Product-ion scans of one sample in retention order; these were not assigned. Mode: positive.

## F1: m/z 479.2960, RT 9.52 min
{112.115; 0.139 | 161.055; 0.159 | 224.198; 0.146 | 251.790; 0.192 | 284.147; 0.298 | 289.173; 0.139 | 313.013; 0.159 | 314.216; 0.252 | 318.176; 0.152 | 341.653; 0.165 | 351.127; 1.000 | 351.145; 0.404 | 352.143; 0.245 | 371.199; 0.205 | 381.258; 0.159 | 390.152; 0.218 | 433.229; 0.172 | 434.309; 0.285 | 438.170; 0.146 | 439.247; 0.397 | 461.292; 0.311 | 461.319; 0.192}

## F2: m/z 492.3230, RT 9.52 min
{83.088; 0.084 | 116.056; 0.063 | 202.044; 0.087 | 218.056; 0.063 | 267.125; 0.065 | 297.011; 0.067 | 331.077; 0.065 | 357.151; 0.073 | 363.197; 0.073 | 367.093; 0.063 | 369.106; 1.000 | 370.110; 0.312 | 371.088; 0.116 | 371.104; 0.085 | 410.127; 0.214 | 410.141; 0.137 | 411.105; 0.121 | 411.134; 0.164 | 411.173; 0.067 | 438.285; 0.070 | 451.229; 0.063 | 452.249; 0.094}

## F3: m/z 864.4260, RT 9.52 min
{250.177; 0.642 | 346.186; 0.358 | 437.179; 0.493 | 446.128; 0.314 | 451.222; 0.373 | 567.211; 0.418 | 620.987; 0.986 | 674.794; 0.418 | 724.375; 0.582 | 734.011; 0.343 | 749.502; 0.403 | 754.427; 0.851 | 758.411; 0.463 | 774.188; 0.388 | 804.382; 0.373 | 806.052; 0.941 | 820.392; 0.791 | 828.800; 0.702 | 847.571; 0.373 | 847.603; 1.000 | 850.122; 0.463 | 860.069; 0.493}

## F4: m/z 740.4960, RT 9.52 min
{319.148; 0.761 | 327.083; 0.500 | 338.666; 0.478 | 372.299; 0.522 | 386.943; 0.457 | 396.840; 0.435 | 443.077; 0.413 | 477.180; 0.674 | 479.277; 0.435 | 514.858; 0.543 | 588.563; 0.783 | 599.828; 0.609 | 606.220; 0.609 | 611.105; 0.674 | 625.278; 0.522 | 649.242; 1.000 | 654.208; 0.543 | 654.306; 0.435 | 658.297; 0.457 | 658.441; 0.457 | 700.266; 0.543 | 726.493; 0.435}

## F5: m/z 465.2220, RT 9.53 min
{179.070; 0.078 | 195.070; 0.081 | 210.089; 1.000 | 211.092; 0.078 | 217.104; 0.078 | 249.158; 0.097 | 250.122; 0.084 | 274.192; 0.071 | 339.175; 0.084 | 357.156; 0.192 | 370.304; 0.075 | 371.260; 0.104 | 383.155; 0.071 | 384.316; 0.078 | 388.308; 0.140 | 393.227; 0.172 | 394.211; 0.078 | 404.264; 0.071 | 407.230; 0.075 | 409.195; 0.351 | 413.197; 0.091 | 425.245; 0.136}

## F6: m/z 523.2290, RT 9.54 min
{105.075; 0.740 | 107.093; 0.411 | 195.064; 0.603 | 230.914; 0.301 | 283.127; 0.315 | 340.330; 0.534 | 349.191; 0.534 | 357.168; 0.301 | 371.197; 0.329 | 395.327; 0.384 | 399.096; 0.397 | 401.991; 0.521 | 423.157; 0.384 | 435.259; 0.945 | 440.047; 0.507 | 469.337; 1.000 | 480.356; 0.370 | 482.319; 0.466 | 483.320; 0.466 | 494.197; 0.452 | 506.239; 0.480 | 523.227; 0.537}

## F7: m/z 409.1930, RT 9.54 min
{111.081; 0.594 | 131.085; 0.750 | 139.038; 1.000 | 149.069; 0.531 | 178.101; 0.578 | 197.144; 0.781 | 212.160; 0.453 | 241.164; 0.375 | 253.114; 0.484 | 269.161; 0.359 | 279.142; 0.781 | 292.133; 0.438 | 296.144; 0.375 | 297.155; 0.359 | 301.179; 0.953 | 307.324; 0.766 | 309.164; 0.406 | 310.240; 0.375 | 333.219; 0.391 | 347.256; 0.438 | 353.162; 0.860 | 368.196; 0.391}

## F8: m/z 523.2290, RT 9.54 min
{101.060; 0.263 | 168.177; 0.413 | 219.175; 0.263 | 223.077; 0.263 | 279.126; 0.500 | 286.158; 0.438 | 296.171; 0.263 | 318.271; 0.363 | 337.189; 0.500 | 340.314; 0.513 | 357.146; 0.263 | 371.161; 0.350 | 374.272; 0.675 | 384.812; 0.275 | 419.261; 0.275 | 443.313; 0.488 | 447.249; 0.313 | 449.307; 1.000 | 465.270; 0.275 | 477.309; 0.662 | 490.328; 0.388 | 495.233; 0.300}

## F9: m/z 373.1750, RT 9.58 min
{137.071; 0.209 | 169.106; 0.149 | 171.086; 0.160 | 181.107; 0.149 | 183.124; 0.163 | 193.097; 0.152 | 207.124; 1.000 | 221.138; 0.232 | 225.160; 0.163 | 235.142; 0.438 | 235.154; 0.837 | 239.144; 0.163 | 245.133; 0.203 | 253.155; 0.182 | 253.163; 0.209 | 253.181; 0.143 | 263.139; 0.166 | 263.151; 0.341 | 267.131; 0.175 | 267.150; 0.143 | 277.125; 0.258 | 281.157; 0.705}

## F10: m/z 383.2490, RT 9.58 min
{83.094; 0.352 | 121.064; 0.230 | 121.069; 0.342 | 133.072; 0.248 | 135.083; 0.287 | 147.085; 0.228 | 149.096; 0.261 | 158.110; 0.287 | 161.130; 0.300 | 162.946; 1.000 | 162.962; 0.346 | 171.120; 0.333 | 175.108; 0.313 | 217.050; 0.235 | 217.121; 0.494 | 217.131; 0.498 | 223.110; 0.241 | 263.167; 0.254 | 281.038; 0.417 | 337.113; 0.790 | 343.189; 0.309 | 367.242; 0.235}

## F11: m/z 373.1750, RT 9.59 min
{129.073; 0.226 | 143.090; 0.147 | 145.098; 0.116 | 171.086; 0.331 | 173.105; 0.143 | 193.102; 0.184 | 197.138; 0.155 | 207.110; 0.117 | 207.117; 0.228 | 221.107; 0.126 | 221.132; 0.140 | 223.114; 0.121 | 225.171; 0.259 | 235.148; 1.000 | 249.133; 0.388 | 253.153; 0.365 | 253.167; 0.204 | 263.143; 0.390 | 264.146; 0.136 | 267.145; 0.129 | 281.153; 0.419 | 281.167; 0.158}

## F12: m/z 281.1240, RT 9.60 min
{91.053; 0.281 | 105.072; 0.525 | 115.053; 0.281 | 119.085; 0.230 | 129.078; 0.284 | 134.102; 0.201 | 143.082; 0.269 | 167.085; 0.245 | 167.096; 0.242 | 169.106; 0.442 | 178.085; 0.210 | 192.091; 0.328 | 193.103; 0.370 | 193.116; 0.227 | 194.111; 0.364 | 197.100; 0.219 | 205.091; 0.214 | 206.111; 0.377 | 207.118; 1.000 | 208.120; 0.384 | 220.124; 0.275 | 235.149; 0.251}

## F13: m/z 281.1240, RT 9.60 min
{91.053; 0.521 | 105.069; 0.243 | 129.068; 0.511 | 131.083; 0.271 | 131.090; 0.309 | 143.086; 0.432 | 169.100; 0.261 | 169.109; 0.240 | 179.086; 0.769 | 181.114; 0.262 | 192.096; 0.405 | 193.104; 1.000 | 194.107; 0.241 | 195.121; 0.227 | 206.113; 0.304 | 207.110; 0.492 | 207.121; 0.675 | 207.130; 0.306 | 220.129; 0.580 | 235.151; 0.467 | 236.155; 0.219 | 253.160; 0.368}

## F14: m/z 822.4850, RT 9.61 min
{321.155; 0.033 | 421.234; 0.881 | 422.224; 0.252 | 422.238; 0.846 | 423.239; 1.000 | 424.238; 0.497 | 424.258; 0.192 | 425.242; 0.046 | 464.932; 0.028 | 647.834; 0.024 | 733.723; 0.021 | 754.498; 0.028 | 803.425; 0.021}

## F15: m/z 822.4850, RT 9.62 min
{421.231; 0.396 | 422.239; 0.641 | 423.241; 1.000 | 424.244; 0.340 | 425.232; 0.032 | 754.526; 0.034 | 822.495; 0.028}

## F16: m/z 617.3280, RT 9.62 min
{101.100; 0.295 | 210.120; 0.511 | 249.137; 0.295 | 262.122; 0.580 | 321.139; 0.591 | 335.091; 0.523 | 338.106; 0.307 | 415.281; 0.352 | 418.196; 0.307 | 422.251; 0.352 | 432.040; 0.455 | 445.218; 0.477 | 449.222; 0.443 | 449.255; 0.511 | 461.097; 0.332 | 477.252; 1.000 | 491.278; 0.386 | 505.192; 0.318 | 531.127; 0.602 | 541.285; 0.432 | 561.189; 0.318 | 572.305; 0.443}

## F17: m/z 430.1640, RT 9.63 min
{85.063; 0.068 | 107.963; 0.038 | 133.103; 0.081 | 150.063; 0.047 | 185.873; 0.066 | 199.130; 0.063 | 206.090; 0.039 | 228.116; 0.047 | 240.938; 0.043 | 255.035; 0.038 | 261.030; 0.048 | 264.149; 0.041 | 291.115; 0.039 | 297.274; 0.049 | 299.010; 0.047 | 299.022; 0.046 | 311.293; 1.000 | 311.306; 0.707 | 312.284; 0.100 | 312.301; 0.101 | 348.093; 0.042 | 389.184; 0.046}

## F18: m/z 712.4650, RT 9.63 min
{146.989; 0.458 | 197.049; 0.292 | 267.005; 0.271 | 315.199; 1.000 | 375.151; 0.219 | 380.211; 0.208 | 389.172; 0.344 | 421.228; 0.281 | 421.240; 0.229 | 448.199; 0.312 | 471.317; 0.240 | 474.110; 0.198 | 476.128; 0.229 | 490.210; 0.281 | 507.226; 0.198 | 523.778; 0.229 | 593.018; 0.219 | 595.299; 0.281 | 620.311; 0.219 | 624.367; 0.208 | 627.405; 0.208 | 674.405; 0.312}

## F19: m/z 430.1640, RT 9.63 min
{84.085; 0.053 | 89.068; 0.096 | 120.080; 0.065 | 150.102; 0.060 | 157.910; 0.043 | 192.106; 0.079 | 194.113; 0.042 | 197.132; 0.042 | 240.944; 0.067 | 242.962; 0.090 | 272.063; 0.048 | 297.273; 0.111 | 297.286; 0.100 | 301.014; 0.167 | 311.295; 1.000 | 311.319; 0.085 | 312.298; 0.195 | 330.164; 0.071 | 338.186; 0.043 | 350.879; 0.048 | 389.286; 0.046 | 413.182; 0.053}

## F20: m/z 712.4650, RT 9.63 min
{115.078; 0.070 | 315.188; 0.082 | 371.164; 0.053 | 418.238; 0.047 | 419.211; 0.040 | 421.245; 0.036 | 422.230; 0.031 | 427.220; 0.040 | 463.182; 0.037 | 503.588; 0.045 | 539.272; 0.033 | 548.941; 0.033 | 571.849; 0.033 | 590.957; 0.033 | 599.848; 0.031 | 625.831; 0.050 | 640.036; 0.031 | 653.903; 0.042 | 666.016; 0.044 | 670.678; 0.039 | 694.508; 0.040 | 712.475; 1.000}

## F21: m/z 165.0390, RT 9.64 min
{83.061; 0.144 | 83.067; 0.144 | 84.044; 0.136 | 99.017; 0.144 | 109.030; 0.197 | 115.054; 1.000 | 116.062; 0.318 | 121.085; 0.159 | 125.004; 0.189 | 139.046; 0.189 | 139.055; 0.637 | 140.053; 0.152 | 140.060; 0.167 | 149.099; 0.182 | 150.027; 0.152 | 150.037; 0.258 | 163.048; 0.136 | 163.058; 0.477}

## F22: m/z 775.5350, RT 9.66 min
{89.059; 0.235 | 89.064; 0.088 | 117.091; 0.100 | 133.086; 1.000 | 134.090; 0.061 | 135.081; 0.061 | 141.162; 0.263 | 141.168; 0.168 | 175.097; 0.064 | 177.113; 0.241 | 265.166; 0.298 | 267.182; 0.070 | 427.208; 0.159 | 427.218; 0.435 | 428.211; 0.252 | 554.214; 0.063 | 585.426; 0.100 | 591.379; 0.085 | 626.291; 0.076 | 635.374; 0.089 | 636.399; 0.109 | 751.622; 0.063}

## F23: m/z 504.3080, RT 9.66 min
{69.047; 0.153 | 100.108; 1.000 | 100.115; 0.869 | 101.113; 0.238 | 107.088; 0.170 | 161.045; 0.159 | 188.994; 0.159 | 261.039; 0.136 | 287.163; 0.136 | 289.051; 0.300 | 303.211; 0.209 | 347.199; 0.141 | 355.681; 0.153 | 369.209; 0.159 | 418.233; 0.226 | 422.093; 0.141 | 428.658; 0.147 | 469.336; 0.226 | 473.296; 0.804 | 476.293; 0.147 | 476.314; 0.283 | 504.313; 0.243}

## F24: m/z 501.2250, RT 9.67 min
{115.034; 0.382 | 124.079; 0.382 | 172.040; 0.574 | 196.098; 0.544 | 210.083; 1.000 | 231.137; 0.529 | 238.172; 0.338 | 270.123; 0.382 | 271.209; 0.353 | 358.168; 0.338 | 366.196; 0.397 | 370.184; 0.750 | 371.179; 0.338 | 372.246; 0.515 | 412.088; 0.500 | 420.154; 0.633 | 432.271; 0.353 | 461.210; 0.515 | 461.291; 0.441 | 462.263; 0.662 | 466.266; 0.633 | 484.308; 0.368}

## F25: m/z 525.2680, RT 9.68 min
{99.049; 0.682 | 109.101; 0.317 | 123.945; 0.714 | 142.073; 0.381 | 142.162; 0.412 | 181.072; 0.444 | 214.058; 0.333 | 221.151; 0.317 | 272.154; 0.778 | 285.076; 0.317 | 295.197; 1.000 | 326.169; 0.381 | 329.180; 0.381 | 333.205; 0.412 | 362.145; 0.317 | 387.204; 0.317 | 424.727; 0.444 | 436.354; 0.317 | 454.295; 0.635 | 485.319; 0.349 | 495.309; 0.524 | 507.317; 0.968}

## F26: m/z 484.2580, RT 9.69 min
{89.065; 0.417 | 117.088; 0.098 | 133.084; 0.491 | 146.096; 0.180 | 226.135; 0.115 | 231.178; 0.214 | 254.869; 0.102 | 291.201; 0.305 | 304.119; 0.098 | 321.138; 0.136 | 322.177; 0.119 | 346.172; 0.092 | 378.981; 0.129 | 425.239; 0.112 | 427.215; 1.000 | 440.238; 0.476 | 440.252; 0.298 | 453.278; 0.159 | 454.288; 0.166 | 462.250; 0.231 | 462.261; 0.680 | 462.765; 0.136}

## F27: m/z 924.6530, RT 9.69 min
{89.063; 0.026 | 133.085; 0.044 | 133.093; 0.056 | 141.161; 0.035 | 177.111; 0.033 | 221.135; 0.034 | 224.157; 0.023 | 267.186; 0.016 | 440.270; 0.019 | 468.895; 0.035 | 573.347; 0.021 | 656.251; 0.040 | 724.436; 0.017 | 732.268; 0.015 | 767.468; 0.066 | 823.269; 0.015 | 827.975; 0.022 | 898.979; 0.018 | 907.620; 0.120 | 907.659; 0.016 | 911.813; 0.024 | 924.648; 1.000}

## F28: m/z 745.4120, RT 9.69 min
{97.033; 0.009 | 104.956; 0.008 | 143.068; 0.008 | 299.145; 0.007 | 349.255; 0.007 | 382.725; 0.009 | 383.200; 0.022 | 384.213; 0.011 | 427.213; 0.013 | 454.544; 0.008 | 456.313; 0.009 | 476.280; 0.010 | 484.780; 0.011 | 498.308; 0.008 | 557.211; 0.030 | 645.215; 0.008 | 671.113; 0.007 | 690.250; 0.008 | 699.385; 0.007 | 700.437; 0.016 | 727.296; 0.007 | 745.419; 1.000}

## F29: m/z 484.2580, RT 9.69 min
{89.058; 0.245 | 111.090; 0.167 | 124.078; 0.167 | 124.087; 0.178 | 133.085; 0.334 | 259.162; 0.232 | 259.175; 0.157 | 272.889; 0.130 | 291.195; 0.167 | 292.207; 0.215 | 303.211; 0.148 | 347.190; 0.182 | 347.206; 0.145 | 418.251; 0.156 | 418.734; 0.163 | 423.299; 0.174 | 427.193; 0.138 | 427.212; 1.000 | 428.228; 0.215 | 440.244; 0.161 | 462.277; 0.156 | 462.768; 0.145}

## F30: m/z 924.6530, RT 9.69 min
{89.057; 0.025 | 133.085; 0.154 | 133.096; 0.030 | 157.088; 0.024 | 175.106; 0.030 | 177.114; 0.059 | 177.121; 0.054 | 221.142; 0.061 | 265.175; 0.026 | 398.250; 0.053 | 531.342; 0.019 | 564.343; 0.018 | 767.478; 0.034 | 768.483; 0.039 | 857.336; 0.020 | 876.130; 0.020 | 886.104; 0.018 | 907.600; 0.079 | 907.635; 0.117 | 908.626; 0.117 | 909.611; 0.021 | 924.643; 1.000}

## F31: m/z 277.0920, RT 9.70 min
{178.084; 0.171 | 179.084; 0.189 | 180.094; 0.093 | 190.084; 0.127 | 193.098; 0.072 | 193.111; 0.128 | 195.121; 0.067 | 201.050; 0.071 | 203.090; 0.099 | 205.101; 0.077 | 215.084; 0.071 | 216.097; 0.189 | 219.090; 0.070 | 221.098; 1.000 | 221.129; 0.075 | 222.097; 0.141 | 233.090; 0.081 | 233.102; 0.108 | 234.103; 0.078 | 249.130; 0.325 | 249.144; 0.078 | 259.114; 0.142}

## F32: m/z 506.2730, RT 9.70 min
{89.061; 0.941 | 102.072; 0.278 | 115.083; 0.270 | 124.086; 0.448 | 133.081; 0.301 | 133.091; 0.633 | 177.113; 0.358 | 203.048; 0.270 | 245.030; 0.494 | 268.144; 0.386 | 301.182; 0.278 | 319.085; 0.316 | 424.149; 0.471 | 425.110; 0.370 | 425.143; 0.409 | 433.286; 0.340 | 462.761; 0.579 | 476.796; 0.463 | 477.315; 0.411 | 484.264; 0.427 | 484.282; 1.000 | 484.777; 0.359}

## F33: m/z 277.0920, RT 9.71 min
{142.083; 0.071 | 165.071; 0.078 | 178.079; 0.188 | 179.082; 0.102 | 193.100; 0.316 | 201.051; 0.078 | 205.099; 0.105 | 206.111; 0.117 | 207.081; 0.129 | 216.099; 0.116 | 217.104; 0.074 | 219.076; 0.087 | 219.084; 0.157 | 220.082; 0.074 | 221.096; 1.000 | 221.133; 0.098 | 231.118; 0.075 | 232.131; 0.070 | 233.082; 0.094 | 233.099; 0.160 | 234.104; 0.229 | 249.130; 0.340}

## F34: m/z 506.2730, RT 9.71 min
{87.051; 0.179 | 89.058; 0.174 | 95.048; 0.184 | 100.115; 0.179 | 133.084; 1.000 | 168.102; 0.135 | 174.992; 0.193 | 233.072; 0.174 | 243.020; 0.198 | 275.057; 0.314 | 281.258; 0.140 | 290.054; 0.169 | 383.134; 0.150 | 383.207; 0.181 | 392.820; 0.155 | 424.165; 0.290 | 462.746; 0.121 | 462.779; 0.169 | 477.301; 0.145 | 484.288; 0.319 | 484.787; 0.193 | 506.269; 0.217}

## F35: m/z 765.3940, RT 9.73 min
{161.065; 0.053 | 289.106; 1.000 | 289.119; 0.245 | 303.119; 0.137 | 331.116; 0.191 | 360.660; 0.060 | 373.157; 0.074 | 383.219; 0.068 | 405.182; 0.838 | 405.202; 0.481 | 406.178; 0.076 | 445.670; 0.060 | 479.255; 0.052 | 617.230; 0.141 | 629.314; 0.058 | 691.319; 0.078 | 691.339; 0.066 | 692.324; 0.121 | 721.222; 0.070 | 725.357; 0.338 | 740.023; 0.054 | 765.387; 0.293}

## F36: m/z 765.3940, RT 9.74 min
{111.085; 0.113 | 119.050; 0.062 | 162.071; 0.195 | 238.147; 0.085 | 289.105; 0.964 | 290.103; 0.085 | 331.107; 0.112 | 331.118; 0.122 | 346.143; 0.077 | 405.185; 1.000 | 405.211; 0.082 | 406.189; 0.098 | 417.275; 0.059 | 518.212; 0.075 | 529.257; 0.177 | 548.246; 0.059 | 586.357; 0.059 | 616.237; 0.059 | 725.030; 0.080 | 725.371; 0.702 | 746.396; 0.080 | 765.385; 0.239}

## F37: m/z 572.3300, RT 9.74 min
{89.063; 0.144 | 112.115; 0.078 | 117.095; 0.075 | 133.086; 0.302 | 133.091; 0.265 | 146.092; 0.087 | 155.100; 0.202 | 168.108; 0.136 | 283.183; 0.098 | 312.303; 0.124 | 336.118; 0.199 | 343.153; 0.092 | 344.973; 0.075 | 373.209; 0.101 | 404.175; 0.113 | 415.945; 0.081 | 429.124; 0.078 | 452.982; 0.087 | 542.836; 0.173 | 550.321; 0.130 | 550.814; 0.182 | 572.332; 1.000}

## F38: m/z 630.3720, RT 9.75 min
{630.387; 1.000}

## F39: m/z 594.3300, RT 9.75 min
{71.085; 0.188 | 80.057; 0.312 | 89.058; 0.484 | 99.117; 0.297 | 102.068; 0.422 | 133.091; 1.000 | 135.110; 0.273 | 155.099; 0.195 | 168.109; 0.305 | 177.115; 0.774 | 353.217; 0.258 | 409.029; 0.203 | 499.333; 0.195 | 507.070; 0.484 | 530.214; 0.289 | 538.313; 0.281 | 545.096; 0.234 | 553.037; 0.195 | 572.329; 0.960 | 572.355; 0.259 | 572.833; 0.399 | 576.285; 0.867}

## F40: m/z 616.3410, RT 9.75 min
{87.048; 0.186 | 89.067; 0.299 | 100.112; 0.294 | 133.087; 0.700 | 177.115; 0.311 | 226.060; 0.203 | 236.836; 0.215 | 371.928; 0.181 | 392.071; 0.192 | 403.210; 0.192 | 418.230; 0.153 | 463.256; 0.153 | 471.369; 0.215 | 531.463; 0.153 | 578.268; 0.153 | 586.298; 0.215 | 586.349; 0.209 | 586.364; 0.271 | 587.363; 0.158 | 594.337; 0.938 | 594.846; 1.000 | 600.193; 0.175}

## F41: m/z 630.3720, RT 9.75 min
{630.385; 1.000}

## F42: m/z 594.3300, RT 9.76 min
{131.078; 0.395 | 133.087; 1.000 | 145.111; 0.237 | 155.098; 0.649 | 177.116; 0.254 | 199.125; 0.465 | 221.138; 0.562 | 239.146; 0.219 | 245.039; 0.307 | 249.142; 0.272 | 251.158; 0.325 | 281.121; 0.211 | 284.150; 0.228 | 334.965; 0.211 | 370.801; 0.254 | 384.203; 0.211 | 406.748; 0.263 | 423.232; 0.360 | 441.145; 0.228 | 518.319; 0.298 | 550.335; 0.298 | 572.338; 0.491}

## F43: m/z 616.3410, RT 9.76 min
{71.086; 0.054 | 85.105; 0.085 | 87.046; 0.052 | 100.118; 0.063 | 102.074; 0.175 | 117.084; 0.052 | 131.078; 0.054 | 177.124; 0.067 | 241.191; 0.056 | 263.131; 0.056 | 338.231; 0.058 | 360.131; 0.056 | 363.002; 0.134 | 389.153; 0.058 | 417.201; 0.085 | 531.203; 0.119 | 581.328; 0.056 | 586.857; 0.114 | 587.356; 0.065 | 594.343; 0.379 | 600.271; 0.058 | 616.346; 1.000}

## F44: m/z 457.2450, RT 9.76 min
{107.088; 0.178 | 108.042; 0.127 | 140.068; 0.122 | 193.056; 0.188 | 220.118; 0.127 | 237.146; 0.127 | 245.154; 0.280 | 287.176; 0.163 | 293.122; 0.158 | 295.143; 0.122 | 305.187; 0.122 | 307.199; 0.132 | 348.230; 0.148 | 357.148; 0.122 | 361.218; 0.138 | 375.028; 0.138 | 377.181; 0.127 | 385.246; 0.132 | 399.162; 0.157 | 399.182; 1.000 | 399.197; 0.186 | 400.189; 0.387}

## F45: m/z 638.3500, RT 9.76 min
{101.065; 0.152 | 102.071; 0.507 | 133.086; 1.000 | 133.094; 0.184 | 141.168; 0.197 | 177.114; 0.293 | 184.068; 0.214 | 398.714; 0.152 | 446.213; 0.225 | 457.939; 0.141 | 472.955; 0.366 | 506.792; 0.135 | 519.336; 0.293 | 520.432; 0.439 | 538.951; 0.158 | 594.342; 0.281 | 609.393; 0.135 | 616.363; 0.552 | 616.645; 0.152 | 616.862; 0.220 | 618.284; 0.141 | 621.172; 0.146}

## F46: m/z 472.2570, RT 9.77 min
{148.941; 0.368 | 204.117; 0.225 | 220.980; 0.203 | 247.208; 0.188 | 251.044; 0.323 | 252.110; 0.180 | 315.107; 0.195 | 333.173; 0.233 | 342.651; 0.195 | 349.134; 0.278 | 349.167; 0.285 | 351.137; 0.526 | 371.155; 0.203 | 390.183; 0.329 | 390.203; 1.000 | 391.195; 0.330 | 391.216; 0.240 | 409.211; 0.316 | 410.276; 0.203 | 412.747; 0.188 | 431.230; 0.518 | 432.225; 0.451}

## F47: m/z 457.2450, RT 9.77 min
{58.042; 0.260 | 85.038; 0.156 | 89.058; 0.156 | 123.123; 0.253 | 171.137; 0.156 | 175.109; 0.175 | 175.971; 0.318 | 207.085; 0.195 | 214.981; 0.162 | 221.181; 0.247 | 259.171; 0.546 | 260.059; 0.188 | 265.089; 0.162 | 269.151; 0.175 | 287.168; 0.221 | 334.832; 0.221 | 335.168; 0.377 | 397.211; 0.240 | 399.185; 1.000 | 400.188; 0.221 | 422.309; 0.201 | 457.240; 0.520}

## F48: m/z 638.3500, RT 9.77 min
{90.064; 0.522 | 117.098; 0.543 | 117.959; 0.630 | 124.079; 0.457 | 133.088; 1.000 | 177.118; 0.435 | 199.124; 0.500 | 207.041; 0.608 | 217.106; 0.457 | 271.159; 0.478 | 306.127; 0.478 | 355.152; 0.478 | 359.977; 0.435 | 383.139; 0.543 | 383.209; 0.565 | 451.130; 0.435 | 478.291; 0.522 | 484.673; 0.435 | 549.470; 0.739 | 552.226; 0.435 | 559.876; 0.478 | 616.367; 0.522}

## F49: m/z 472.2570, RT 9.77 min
{164.922; 0.177 | 199.036; 0.428 | 223.005; 0.238 | 247.144; 0.305 | 260.157; 0.171 | 261.136; 0.275 | 289.169; 0.165 | 320.218; 0.287 | 321.241; 0.244 | 331.161; 0.238 | 345.295; 0.263 | 349.169; 0.269 | 350.173; 0.470 | 390.194; 1.000 | 390.206; 0.642 | 392.127; 0.293 | 412.264; 0.189 | 427.060; 0.238 | 427.226; 0.171 | 429.127; 0.189 | 432.242; 0.177 | 449.372; 0.189}

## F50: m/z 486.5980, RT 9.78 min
{80.947; 0.112 | 85.104; 0.157 | 149.023; 0.118 | 191.060; 0.169 | 195.108; 0.202 | 260.180; 0.185 | 260.246; 0.129 | 263.046; 0.129 | 313.212; 0.124 | 332.233; 0.163 | 349.137; 0.124 | 364.171; 0.118 | 365.155; 1.000 | 372.158; 0.174 | 374.249; 0.208 | 388.289; 0.140 | 395.308; 0.118 | 405.202; 0.135 | 423.985; 0.124 | 445.231; 0.185 | 468.270; 0.185 | 469.275; 0.275}

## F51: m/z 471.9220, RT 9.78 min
{171.083; 0.831 | 181.124; 0.400 | 203.181; 0.570 | 211.154; 0.462 | 222.149; 0.416 | 260.149; 0.585 | 282.288; 1.000 | 321.178; 0.554 | 331.158; 0.554 | 349.173; 0.477 | 350.153; 0.523 | 355.203; 0.416 | 372.171; 0.600 | 372.250; 0.631 | 373.713; 0.708 | 390.196; 0.846 | 390.828; 0.508 | 391.201; 0.585 | 413.290; 0.492 | 429.196; 0.570 | 432.225; 0.492 | 451.035; 0.400}

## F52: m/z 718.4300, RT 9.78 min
{124.077; 0.011 | 133.091; 0.009 | 152.990; 0.007 | 166.087; 0.015 | 285.187; 0.007 | 459.033; 0.007 | 491.963; 0.017 | 589.062; 0.006 | 598.772; 0.007 | 602.919; 0.007 | 618.696; 0.007 | 625.018; 0.007 | 630.350; 0.018 | 653.913; 0.007 | 673.075; 0.007 | 677.288; 0.007 | 684.405; 0.008 | 690.786; 0.008 | 696.918; 0.009 | 699.022; 0.011 | 710.731; 0.009 | 718.440; 1.000}

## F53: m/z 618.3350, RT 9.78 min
{364.169; 0.275 | 371.206; 0.446 | 372.196; 0.261 | 389.210; 0.364 | 390.200; 0.275 | 403.213; 0.469 | 403.225; 0.238 | 418.200; 0.247 | 431.203; 0.577 | 435.238; 0.583 | 445.228; 0.371 | 446.215; 0.281 | 463.240; 1.000 | 463.255; 0.288 | 464.243; 0.412 | 479.249; 0.227 | 495.277; 0.330 | 496.257; 0.453 | 501.292; 0.412 | 541.295; 0.371 | 542.297; 0.412 | 555.286; 0.350}

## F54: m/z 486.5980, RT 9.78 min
{119.084; 0.086 | 149.018; 0.129 | 232.130; 0.086 | 237.132; 0.060 | 248.094; 0.069 | 277.236; 0.077 | 284.818; 0.063 | 291.128; 0.072 | 327.224; 0.060 | 342.812; 0.120 | 347.247; 0.094 | 359.209; 0.080 | 365.151; 1.000 | 367.233; 0.063 | 393.142; 0.060 | 433.125; 0.072 | 441.308; 0.080 | 442.233; 0.117 | 445.175; 0.069 | 445.296; 0.080 | 469.299; 0.132 | 470.426; 0.077}

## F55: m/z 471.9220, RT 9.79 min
{81.032; 0.163 | 89.065; 0.363 | 142.139; 0.163 | 165.098; 0.222 | 213.079; 0.178 | 223.130; 0.296 | 237.109; 0.215 | 247.959; 0.192 | 265.234; 0.237 | 291.134; 0.192 | 292.177; 0.185 | 301.156; 0.244 | 314.007; 0.651 | 315.200; 0.178 | 342.972; 0.178 | 345.183; 0.178 | 349.172; 0.710 | 357.209; 0.200 | 390.196; 1.000 | 414.249; 0.178 | 415.204; 0.200 | 431.192; 0.185}

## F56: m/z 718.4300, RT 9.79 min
{133.084; 0.015 | 167.120; 0.016 | 211.118; 0.006 | 331.778; 0.011 | 372.166; 0.007 | 418.333; 0.006 | 424.268; 0.006 | 467.319; 0.007 | 482.574; 0.008 | 497.350; 0.006 | 519.359; 0.006 | 561.122; 0.008 | 572.333; 0.014 | 602.921; 0.006 | 605.341; 0.006 | 634.976; 0.009 | 644.397; 0.006 | 656.965; 0.007 | 679.321; 0.006 | 698.371; 0.007 | 700.453; 0.010 | 718.438; 1.000}

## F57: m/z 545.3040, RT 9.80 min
{238.109; 0.674 | 239.130; 0.488 | 274.870; 0.512 | 303.066; 0.581 | 314.986; 0.558 | 315.158; 0.558 | 321.137; 0.744 | 329.661; 0.535 | 341.086; 0.581 | 373.178; 0.488 | 391.215; 0.488 | 392.042; 0.628 | 436.175; 0.581 | 445.990; 0.488 | 461.247; 0.535 | 464.740; 1.000 | 465.302; 0.581 | 465.386; 0.581 | 504.186; 0.721 | 505.357; 0.628 | 507.295; 0.581 | 525.282; 0.651}

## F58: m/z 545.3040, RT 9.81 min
{145.086; 0.219 | 153.060; 0.202 | 156.143; 0.272 | 193.123; 0.246 | 216.967; 0.333 | 219.177; 0.324 | 221.131; 0.307 | 239.115; 0.219 | 271.150; 0.211 | 271.180; 0.193 | 319.189; 0.289 | 372.167; 0.211 | 387.218; 0.211 | 393.235; 0.228 | 426.301; 1.000 | 480.438; 0.219 | 498.340; 0.228 | 499.288; 0.395 | 501.264; 0.228 | 515.187; 0.228 | 528.635; 0.228 | 535.444; 0.246}

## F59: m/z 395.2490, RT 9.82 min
{119.085; 0.260 | 133.102; 0.394 | 172.975; 0.500 | 179.149; 0.308 | 195.118; 0.231 | 209.102; 0.519 | 229.085; 0.250 | 239.098; 0.231 | 246.107; 0.317 | 254.292; 0.231 | 267.932; 0.231 | 268.295; 0.221 | 271.096; 0.240 | 295.131; 0.260 | 301.117; 0.211 | 338.168; 0.356 | 349.241; 0.260 | 354.209; 1.000 | 355.222; 0.231 | 365.254; 0.288 | 377.282; 0.221 | 378.280; 0.269}

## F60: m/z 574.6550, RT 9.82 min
{108.090; 0.314 | 165.095; 0.300 | 177.119; 0.886 | 242.185; 0.529 | 258.215; 0.343 | 311.162; 0.471 | 314.173; 0.329 | 338.334; 0.314 | 371.170; 0.871 | 384.164; 1.000 | 393.249; 0.286 | 399.191; 0.757 | 410.860; 0.286 | 436.522; 0.286 | 449.964; 0.343 | 452.741; 0.286 | 478.248; 0.329 | 515.246; 0.400 | 517.272; 0.729 | 518.307; 0.672 | 552.797; 0.371 | 557.200; 0.429}

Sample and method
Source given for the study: cover crops
Preparation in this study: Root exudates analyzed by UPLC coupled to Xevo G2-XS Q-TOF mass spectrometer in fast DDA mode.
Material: root exudate
Title: CoverCrop RootExudates LCMS/MS DDA
Tags: cover crops
